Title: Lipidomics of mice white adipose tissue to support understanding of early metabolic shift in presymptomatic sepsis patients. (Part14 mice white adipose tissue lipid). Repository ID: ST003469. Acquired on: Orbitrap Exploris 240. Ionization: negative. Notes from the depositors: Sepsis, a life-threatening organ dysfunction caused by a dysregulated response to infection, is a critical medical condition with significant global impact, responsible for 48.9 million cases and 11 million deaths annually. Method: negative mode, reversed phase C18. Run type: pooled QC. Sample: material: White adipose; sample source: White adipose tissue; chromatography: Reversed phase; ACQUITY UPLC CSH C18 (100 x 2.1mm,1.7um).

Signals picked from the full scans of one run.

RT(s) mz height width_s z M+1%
453 853.134 5.4e5 10 1 68
453 804.106 4.2e5 8 - -
453 931.154 3.3e5 6 - -
453 744.561 2.9e5 6 - -
453 888.108 2.8e5 9 - -
454 696.496 2.9e5 14 - -
454 655.066 2.7e5 7 - -
455 963.085 9.3e5 8 - -
455 687.149 4.4e5 6 - -
456 939.539 2.6e5 9 - -
457 792.532 6.8e5 10 1 48
457 834.565 6.1e5 9 1 52
457 686.150 5.7e5 8 - -
457 1000.504 5.3e5 10 - -
457 854.522 3.5e5 10 1 46
457 1062.475 3.1e5 7 - -
457 870.546 1.8e6 10 1 51
457 932.516 1.0e6 10 1 53
457 685.150 6.9e5 8 - -
457 879.119 4.1e5 8 - -
457 857.123 3.7e5 13 - -
457 878.121 3.3e5 6 - -
457 993.487 2.8e5 9 1 70
457 799.162 2.8e5 7 - -
458 505.051 1.3e6 8 1 46
458 829.193 1.2e6 8 - -
458 445.084 1.0e6 8 1 41
458 641.106 7.2e5 7 1 59
458 847.086 6.2e5 8 - -
458 832.192 3.3e5 8 - -
458 668.199 2.7e5 5 - -
458 860.518 2.7e5 10 - -
459 871.183 2.6e6 5 - -
459 757.191 1.5e6 7 1 62
459 594.123 1.5e6 9 - -
459 830.194 1.0e6 7 - -
459 967.175 4.0e5 8 1 84
459 373.045 2.6e5 14 - -
459 820.188 2.1e6 7 1 64
459 952.097 8.5e5 8 - -
459 938.534 4.6e5 11 - -
459 944.066 4.5e5 8 1 68
459 858.119 2.8e5 9 1 81
459 658.482 2.8e5 10 - -
460 900.120 9.1e5 8 1 78
460 890.090 8.0e5 9 1 84
460 849.084 5.9e5 7 1 60
461 872.185 1.7e6 6 - -
461 831.191 7.5e5 8 - -
461 916.166 6.2e5 9 1 73
461 848.087 4.8e5 8 - -
461 836.541 4.0e5 9 - -
461 907.107 8.5e5 9 1 34
461 942.068 3.7e5 7 1 93
461 915.089 2.8e5 7 1 59
462 688.492 7.9e5 7 1 36
463 970.094 4.6e5 18 1 73
464 708.497 6.5e5 9 1 51
464 207.837 2.8e5 16 - -
465 219.845 5.1e5 16 - -
465 256.955 4.4e5 21 - -
465 968.097 5.6e5 16 - -
465 221.842 3.7e5 14 - -
466 206.973 2.4e6 22 - -
466 210.950 5.4e5 17 - -
466 977.132 4.1e5 11 - -
466 205.840 2.8e5 14 - -
467 966.103 5.2e5 15 - -
467 842.034 3.8e5 9 - -
468 854.061 2.3e6 9 1 56
468 852.063 2.1e6 9 1 65
468 844.032 5.2e5 9 1 76
469 872.119 1.2e6 8 1 69
469 939.160 8.2e5 8 1 84
469 929.131 5.5e5 9 - -
469 734.536 2.8e5 8 1 57
469 912.074 2.8e5 8 1 71
470 862.092 2.7e6 8 1 75
470 786.529 1.2e6 10 1 51
470 815.176 7.6e5 7 1 67
470 931.132 6.8e5 8 - -
470 958.533 4.7e5 10 - -
470 819.156 4.5e5 12 - -
470 956.149 4.1e5 8 1 79
470 1012.128 3.2e5 8 - -
470 803.105 2.4e6 8 1 78
470 924.075 1.4e6 8 1 64
471 521.082 2.7e6 7 1 44
471 932.102 1.7e6 7 1 79
471 922.075 1.3e6 8 - -
471 1038.077 9.2e5 7 1 95
471 1028.048 9.2e5 7 1 80
471 896.562 8.1e5 11 1 52
471 898.188 7.0e5 7 1 58
471 930.133 4.6e5 8 - -
471 1020.017 3.7e5 8 1 76
471 215.868 2.7e5 16 - -
472 1007.148 1.7e6 8 1 84
472 923.077 1.3e6 7 - -
472 863.163 8.3e5 17 1 74
472 897.188 6.5e5 8 - -
472 903.155 5.9e5 7 1 78
472 960.052 5.2e5 8 1 78
472 969.095 3.9e5 15 - -
472 806.495 3.7e5 8 1 49
472 878.141 3.0e5 7 - -
472 958.062 3.9e5 14 1 86
472 600.244 2.7e5 8 1 39
473 896.187 5.1e5 8 - -
474 764.545 3.7e5 5 - -
476 1092.103 5.0e5 12 - -
476 1101.134 3.3e5 4 - -
477 1053.152 1.6e6 16 - -
477 1104.133 2.7e5 3 1 106
478 746.512 5.3e5 6 - -
478 1055.155 2.7e5 6 - -
478 1027.159 3.4e5 7 - -
478 1101.054 2.9e5 2 - -
478 1094.100 2.9e5 5 - -
479 897.151 9.6e5 7 1 36
479 1070.064 6.0e5 9 - -
479 1043.173 5.8e5 6 1 100
479 877.124 5.2e5 9 1 70
479 1090.184 2.7e5 4 - -
479 226.025 4.7e5 6 - -
479 1067.070 4.3e5 4 - -
479 1118.139 3.4e5 7 - -
479 1073.177 3.3e5 6 - -
480 203.087 2.2e6 13 - -
480 947.200 1.3e6 6 - -
480 976.233 9.9e5 8 - -
480 1091.106 4.6e5 11 - -
480 656.158 3.5e5 6 - -
480 1000.126 3.1e5 8 - -
481 299.043 1.6e6 8 1 22
481 203.074 1.0e6 14 - -
481 1068.065 9.0e5 7 1 55
481 730.178 8.6e5 13 - -
481 997.122 5.4e5 12 1 92
481 1037.087 4.8e5 12 - -
481 227.496 3.8e5 5 - -
481 952.361 1.8e6 8 - -
481 953.359 1.8e6 7 1 52
481 742.161 1.6e6 7 - -
481 952.336 1.3e6 6 - -
481 1103.133 4.9e5 7 - -
481 1066.069 4.7e5 8 - -
481 238.063 4.2e5 8 - -
481 985.213 4.2e5 8 - -
481 238.312 4.2e5 8 - -
481 1034.154 4.1e5 6 1 73
481 238.305 4.1e5 7 - -
481 836.581 3.7e5 7 - -
481 288.936 3.1e5 10 - -
482 298.047 2.6e6 8 - -
482 952.107 1.8e6 7 - -
482 952.132 1.3e6 6 - -
482 317.072 9.0e5 7 - -
482 870.546 7.5e5 10 - -
482 1046.173 4.6e5 6 - -
482 243.053 2.9e5 6 - -
482 238.562 2.7e5 6 - -
483 669.119 2.3e6 8 1 57
483 741.160 2.1e6 8 - -
483 938.181 1.0e6 5 - -
483 1005.152 8.7e5 10 1 81
483 986.211 6.4e5 6 - -
483 1085.128 5.5e5 6 - -
483 237.813 5.1e5 8 - -
483 731.176 5.1e5 13 - -
483 597.080 4.9e5 5 - -
483 595.099 4.0e5 5 - -
483 1101.132 3.7e5 7 - -
483 931.225 3.0e5 6 - -
483 1019.221 1.9e6 9 1 86
483 729.177 1.0e6 10 - -
483 996.126 5.9e5 9 - -
483 995.124 5.3e5 10 - -
483 999.124 4.3e5 10 - -
483 967.172 3.7e5 18 - -
483 519.104 2.8e5 4 - -
484 760.548 1.0e6 9 1 66
484 939.170 8.5e5 11 - -
484 787.164 6.9e5 7 1 66
484 1063.228 5.8e5 8 1 95
484 201.071 5.8e5 11 - -
484 1090.105 5.2e5 14 - -
484 871.551 4.5e5 4 - -
485 937.181 1.2e6 7 - -
485 696.496 4.1e5 12 - -
485 655.159 4.0e5 10 - -
485 877.213 9.1e5 9 1 67
485 1046.115 4.4e5 23 1 73
485 1102.134 3.5e5 3 - -
486 745.208 8.0e5 9 - -
486 1100.133 4.3e5 12 - -
486 713.145 4.3e5 16 - -
486 832.511 3.8e5 4 - -
487 654.088 1.5e6 8 - -
487 736.548 5.3e5 8 - -
487 892.172 4.9e5 12 - -
487 745.250 3.8e5 8 - -
487 714.147 3.6e5 10 - -
487 653.088 2.0e6 8 - -
487 671.098 1.5e6 8 1 60
487 745.067 1.0e6 8 - -
487 861.183 7.5e5 12 - -
487 865.592 6.7e5 8 - -
487 863.182 4.8e5 7 - -
488 655.088 1.1e6 7 1 47
488 839.185 8.7e5 9 1 38
488 751.132 5.0e5 8 - -
488 796.598 4.7e5 7 - -
488 790.194 2.7e5 7 - -
489 1054.152 1.0e6 16 - -
489 595.124 3.3e5 8 - -
490 838.186 2.3e6 10 - -
490 715.511 1.9e6 9 - -
490 750.133 1.5e6 8 - -
490 907.150 1.1e6 8 1 38
490 811.128 8.8e5 8 1 63
490 887.111 3.1e5 3 - -
491 852.573 6.8e5 10 1 67
491 920.082 6.7e5 6 1 78
491 931.110 6.3e5 7 - -
491 782.494 5.4e5 6 - -
491 896.561 2.9e5 9 - -
491 859.185 8.1e5 10 1 85
491 524.081 5.4e5 8 - -
491 959.053 5.4e5 8 - -
491 962.050 4.2e5 7 1 68
491 945.081 2.9e5 4 - -
491 1092.106 2.8e5 17 - -
492 810.566 1.4e6 10 - -
492 937.104 9.9e5 8 - -
492 960.050 7.0e5 8 - -
492 862.184 4.9e5 10 - -
492 854.589 4.3e5 9 - -
492 984.088 3.1e5 6 - -
493 790.561 2.3e6 10 1 51
493 982.090 3.7e5 6 - -
493 958.052 5.6e5 9 - -
493 716.514 4.9e5 11 - -
493 970.083 4.4e5 8 - -
493 844.469 3.0e5 11 - -
494 879.194 2.1e6 8 1 81
494 811.570 7.6e5 9 1 35
494 1057.043 5.7e5 7 1 63
494 1145.092 5.1e5 8 1 91
494 961.050 4.7e5 7 - -
494 1101.050 2.9e5 6 1 109
494 1055.042 4.7e5 6 1 84
494 1165.106 3.3e5 6 - -
494 1163.106 2.8e5 6 - -
495 875.158 1.2e6 14 1 51
495 969.171 3.0e5 21 - -
496 671.138 8.6e5 7 - -
496 595.099 8.3e5 7 1 60
496 722.513 5.9e5 8 1 55
496 1132.135 5.5e5 7 1 72
496 876.469 5.3e5 10 - -
496 967.174 4.0e5 22 - -
496 1131.132 3.8e5 8 - -
496 885.053 3.7e5 8 1 83
497 814.500 8.7e5 7 1 45
497 757.191 5.6e5 8 - -
497 758.191 4.4e5 8 1 77
497 944.456 3.7e5 8 - -
498 902.113 1.7e6 8 1 52
498 1085.128 1.0e6 9 1 93
498 793.170 8.3e5 6 1 74
498 445.084 5.9e5 8 - -
498 877.120 4.7e5 20 - -
498 821.188 3.8e5 9 - -
498 822.186 3.5e5 7 1 50
498 597.099 3.4e5 8 - -
498 1090.113 3.2e5 13 1 76
498 672.137 3.1e5 8 - -
498 892.085 1.8e6 8 1 76
498 882.056 4.6e5 8 1 78
499 878.123 4.7e5 19 1 78
499 1055.154 3.3e5 12 1 52
499 968.170 3.2e5 22 - -
500 937.181 2.2e6 7 1 83
500 884.053 5.4e5 8 - -
500 941.168 3.1e5 5 - -
500 1072.071 2.7e5 7 1 73
500 1005.167 3.9e5 8 1 91
500 1068.066 3.2e5 15 - -
501 964.123 4.5e5 8 1 80
501 862.092 3.1e5 8 1 71
502 931.132 1.1e6 9 1 40
502 929.132 9.0e5 10 1 87
502 982.043 7.0e5 8 1 85
502 803.105 6.8e5 14 1 82
502 963.123 4.3e5 8 - -
502 843.167 3.4e5 7 1 66
502 957.152 3.1e5 7 1 96
502 854.061 2.7e5 6 1 60
502 992.072 1.2e6 9 1 90
502 1007.149 1.0e6 9 1 80
502 984.042 8.0e5 8 1 66
502 956.152 3.1e5 7 - -
503 966.108 3.0e5 25 1 69
504 952.052 3.1e5 16 - -
504 954.051 3.2e5 15 1 55
504 962.080 2.7e5 10 - -
506 762.565 3.6e5 24 - -
506 748.309 3.4e5 8 1 44
506 817.157 1.7e6 10 1 82
506 727.108 9.5e5 10 1 71
506 803.196 7.5e5 12 1 74
506 812.543 3.9e5 9 1 56
506 870.481 2.9e5 10 - -
507 808.511 4.6e5 11 1 45
507 840.574 3.1e5 10 1 47
508 816.576 3.6e5 13 - -
509 879.199 4.6e5 7 1 68
509 666.493 4.1e5 7 1 42
510 588.476 1.2e6 7 1 35
510 552.499 6.2e5 8 1 45
510 615.495 6.2e5 8 1 45
510 1052.040 4.8e5 9 1 85
510 936.112 4.5e5 9 1 84
510 677.364 3.1e5 9 1 42
510 863.076 3.0e5 8 - -
510 981.117 2.6e5 9 1 80
511 598.505 2.6e6 8 1 39
511 772.528 9.5e5 11 1 47
511 863.162 9.2e5 8 1 77
511 1097.086 6.2e5 8 1 93
511 1044.011 3.6e5 15 1 69
511 646.482 3.4e5 9 - -
511 1026.165 3.3e5 9 1 101
511 1042.015 3.1e5 15 1 89
511 687.393 3.0e5 9 1 35
511 1107.980 8.8e5 17 - -
511 1105.982 6.1e5 17 1 90
511 1116.011 5.9e5 9 1 92
511 1023.091 3.0e5 15 - -
512 1109.978 5.8e5 17 - -
516 722.513 5.0e5 9 1 48
518 812.582 4.9e5 10 1 54
520 242.943 3.6e5 68 - -
521 743.139 2.6e6 12 1 74
521 947.181 1.1e6 13 1 83
521 567.088 7.5e5 9 1 43
521 714.508 6.8e5 10 1 51
521 1108.980 6.4e5 18 - -
521 748.528 6.2e5 11 1 44
521 521.082 4.9e5 9 1 50
521 978.111 4.0e5 9 1 88
521 1110.978 3.4e5 17 1 55
521 958.057 3.2e5 10 1 78
521 937.182 3.1e5 9 1 74
521 1097.953 2.8e5 15 1 78
521 833.189 8.6e5 10 - -
521 1026.071 8.2e5 11 1 87
521 968.084 6.8e5 9 1 81
521 1007.146 5.1e5 19 1 87
521 801.126 3.9e5 13 1 82
521 951.168 2.9e5 11 1 59
521 897.189 2.8e5 12 - -
522 1018.038 5.1e5 9 1 62
522 1037.095 4.3e5 14 1 74
522 854.061 4.1e5 14 1 62
522 960.052 3.7e5 10 - -
522 862.092 3.4e5 15 - -
522 1146.136 3.2e5 9 1 57
522 864.084 2.9e5 21 1 57
523 1029.067 5.2e5 11 - -
523 852.063 3.7e5 14 1 64
523 1016.039 3.6e5 9 1 77
523 843.167 3.4e5 14 1 70
523 834.190 6.5e5 11 1 85
523 896.189 3.7e5 12 - -
523 898.185 2.7e5 11 - -
524 880.195 3.3e5 12 - -
525 869.165 6.0e5 11 1 81
525 881.194 3.0e5 12 1 54
525 922.075 2.8e5 9 1 81
526 892.175 2.7e5 15 - -
526 891.176 2.6e5 16 - -
527 932.101 3.2e5 8 1 77
527 924.075 2.7e5 11 - -
528 816.575 7.5e5 11 1 46
529 672.497 2.4e6 11 1 43
529 764.523 3.6e5 15 1 54
531 838.596 2.9e5 12 1 48
534 929.131 5.5e5 9 1 79
535 774.325 1.4e6 9 1 48
535 784.353 6.9e5 9 1 46
535 703.496 4.7e5 8 1 47
535 992.072 2.9e5 10 - -
535 967.179 2.9e5 15 1 86
535 1123.104 2.6e5 9 - -
535 893.155 2.2e6 9 1 88
535 776.322 1.5e6 9 1 45
535 803.105 1.2e6 7 1 69
535 775.457 3.4e5 8 1 46
